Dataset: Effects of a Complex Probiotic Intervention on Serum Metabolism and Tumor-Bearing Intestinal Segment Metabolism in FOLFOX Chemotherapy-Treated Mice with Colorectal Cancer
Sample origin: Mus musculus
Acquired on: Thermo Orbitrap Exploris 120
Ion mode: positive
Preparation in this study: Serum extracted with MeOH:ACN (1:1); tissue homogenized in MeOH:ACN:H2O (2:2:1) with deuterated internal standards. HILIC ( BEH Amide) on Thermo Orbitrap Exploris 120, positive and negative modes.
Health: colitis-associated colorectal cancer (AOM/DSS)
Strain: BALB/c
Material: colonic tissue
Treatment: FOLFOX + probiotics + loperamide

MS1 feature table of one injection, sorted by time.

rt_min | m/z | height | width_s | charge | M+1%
4.85 | 174.124 | 2.2e5 | 5 | - | -
4.86 | 176.116 | 1.9e6 | 16 | 1 | 4
4.86 | 130.086 | 1.6e6 | 14 | 1 | 7
4.86 | 301.152 | 9.5e5 | 3 | - | -
4.87 | 84.081 | 5.6e5 | 19 | - | -
4.87 | 364.203 | 5.3e5 | 3 | 2 | 32
4.87 | 169.094 | 3.1e5 | 11 | - | -
4.88 | 325.160 | 7.5e5 | 6 | 1 | 15
4.88 | 252.163 | 5.0e5 | 6 | 2 | 22
4.88 | 279.686 | 4.6e5 | 6 | 2 | 33
4.88 | 305.186 | 2.4e5 | 27 | - | -
4.89 | 185.116 | 7.5e5 | 9 | 2 | 21
4.89 | 152.070 | 4.7e5 | 97 | - | -
4.89 | 478.786 | 2.7e5 | 3 | - | -
4.91 | 272.171 | 4.5e5 | 9 | 1 | 19
4.91 | 422.234 | 4.4e5 | 4 | 2 | 36
4.91 | 353.195 | 3.4e5 | 4 | 2 | 39
4.92 | 514.292 | 1.1e6 | 3 | 2 | 46
4.92 | 434.741 | 7.3e5 | 4 | 2 | 40
4.92 | 343.196 | 2.7e5 | 5 | 3 | 59
4.93 | 916.277 | 6.1e5 | 7 | 3 | 89
4.93 | 491.762 | 5.9e5 | 3 | 2 | 44
4.93 | 547.279 | 3.0e5 | 4 | 2 | 48
4.93 | 1030.561 | 2.8e5 | 7 | 2 | 134
4.94 | 916.388 | 6.4e5 | 5 | - | -
4.94 | 1030.811 | 5.0e5 | 5 | - | -
4.94 | 1030.936 | 4.2e5 | 6 | - | -
4.94 | 276.169 | 2.5e5 | 7 | - | -
4.95 | 427.733 | 7.5e5 | 4 | 2 | 40
4.95 | 916.721 | 4.7e5 | 6 | - | -
4.95 | 385.716 | 4.4e5 | 3 | 2 | 45
4.95 | 1030.686 | 4.2e5 | 7 | 2 | 66
4.95 | 916.165 | 4.1e5 | 6 | 3 | 153
4.96 | 484.754 | 4.3e5 | 3 | 2 | 45
4.96 | 379.708 | 4.1e5 | 5 | 2 | 40
4.96 | 341.218 | 3.5e5 | 8 | 1 | 18
4.96 | 230.635 | 3.2e5 | 3 | - | -
4.96 | 260.148 | 2.8e5 | 3 | - | -
4.96 | 544.560 | 2.4e5 | 3 | - | -
4.97 | 161.128 | 2.5e6 | 5 | 1 | 8
4.97 | 110.071 | 5.7e5 | 35 | - | -
4.97 | 233.642 | 3.7e5 | 6 | 2 | 19
4.97 | 144.102 | 2.5e5 | 4 | - | -
4.97 | 845.865 | 2.5e5 | 2 | - | -
4.97 | 845.966 | 2.2e5 | 5 | - | -
4.99 | 769.151 | 3.4e5 | 4 | - | -
4.99 | 769.060 | 3.0e5 | 3 | - | -
4.99 | 273.653 | 2.6e5 | 3 | - | -
5.01 | 529.949 | 3.7e5 | 3 | 3 | 67
5.01 | 151.061 | 3.3e5 | 99 | - | -
5.01 | 580.320 | 3.2e5 | 3 | 2 | 53
5.01 | 175.138 | 2.5e5 | 6 | - | -
5.02 | 298.187 | 3.9e5 | 19 | 1 | 14
5.02 | 193.132 | 2.3e5 | 7 | - | -
5.03 | 175.143 | 9.8e5 | 10 | 1 | 17
5.04 | 222.655 | 3.0e5 | 7 | - | -
5.04 | 444.754 | 2.5e5 | 6 | 2 | 37
5.04 | 375.704 | 2.2e5 | 10 | 2 | 40
5.04 | 179.128 | 2.2e5 | 5 | - | -
5.05 | 615.350 | 2.8e5 | 4 | 2 | 63
5.06 | 243.157 | 5.4e5 | 3 | 2 | 26
5.06 | 208.155 | 3.2e5 | 12 | - | -
5.08 | 186.123 | 2.5e5 | 8 | - | -
5.09 | 330.201 | 3.2e5 | 6 | 2 | 36
5.09 | 294.682 | 2.4e5 | 6 | 2 | 27
5.11 | 369.249 | 2.2e6 | 6 | 1 | 19
5.12 | 122.081 | 1.1e6 | 40 | - | -
5.12 | 251.166 | 7.0e5 | 6 | 2 | 25
5.12 | 175.110 | 3.6e5 | 5 | - | -
5.12 | 262.907 | 3.5e5 | 35 | - | -
5.12 | 226.180 | 3.2e5 | 38 | - | -
5.13 | 279.677 | 3.8e5 | 6 | 2 | 21
5.13 | 422.231 | 3.3e5 | 3 | 2 | 39
5.13 | 288.253 | 2.6e5 | 55 | 1 | 16
5.13 | 139.050 | 2.2e5 | 35 | - | -
5.13 | 308.188 | 2.2e5 | 6 | - | -
5.14 | 114.066 | 2.7e6 | 35 | - | -
5.14 | 151.625 | 2.4e6 | 6 | 2 | 18
5.14 | 104.070 | 5.5e5 | 39 | - | -
5.14 | 228.196 | 5.0e5 | 34 | - | -
5.14 | 74.060 | 4.7e5 | 36 | - | -
5.14 | 278.881 | 3.0e5 | 36 | - | -
5.14 | 106.086 | 2.9e5 | 41 | - | -
5.14 | 300.891 | 2.6e5 | 23 | - | -
5.14 | 126.055 | 2.5e5 | 49 | - | -
5.16 | 123.055 | 2.2e5 | 32 | - | -
5.19 | 616.177 | 9.1e5 | 11 | 1 | 41
5.20 | 97.076 | 1.4e6 | 24 | 1 | 6
5.20 | 142.948 | 7.1e5 | 29 | - | -
5.22 | 158.922 | 4.1e5 | 29 | - | -
5.22 | 220.925 | 4.0e5 | 18 | - | -
5.22 | 164.930 | 3.3e5 | 29 | - | -
5.22 | 219.174 | 2.3e5 | 9 | - | -
5.23 | 236.899 | 2.5e5 | 16 | - | -
5.24 | 120.081 | 4.3e5 | 28 | 1 | 10
5.24 | 137.107 | 2.9e5 | 30 | - | -
5.24 | 180.904 | 2.8e5 | 28 | - | -
5.24 | 165.138 | 2.5e5 | 20 | - | -
5.26 | 72.081 | 7.6e5 | 48 | 1 | 5
5.26 | 146.980 | 6.3e5 | 39 | 1 | 6
5.26 | 89.107 | 5.5e5 | 42 | - | -
5.26 | 177.138 | 2.3e5 | 21 | - | -
5.33 | 146.165 | 4.2e5 | 21 | - | -
5.43 | 130.159 | 9.8e5 | 14 | 1 | 9
5.60 | 74.096 | 1.6e6 | 18 | - | -
5.73 | 74.096 | 2.6e6 | 3 | - | -
5.81 | 107.967 | 1.2e6 | 32 | - | -
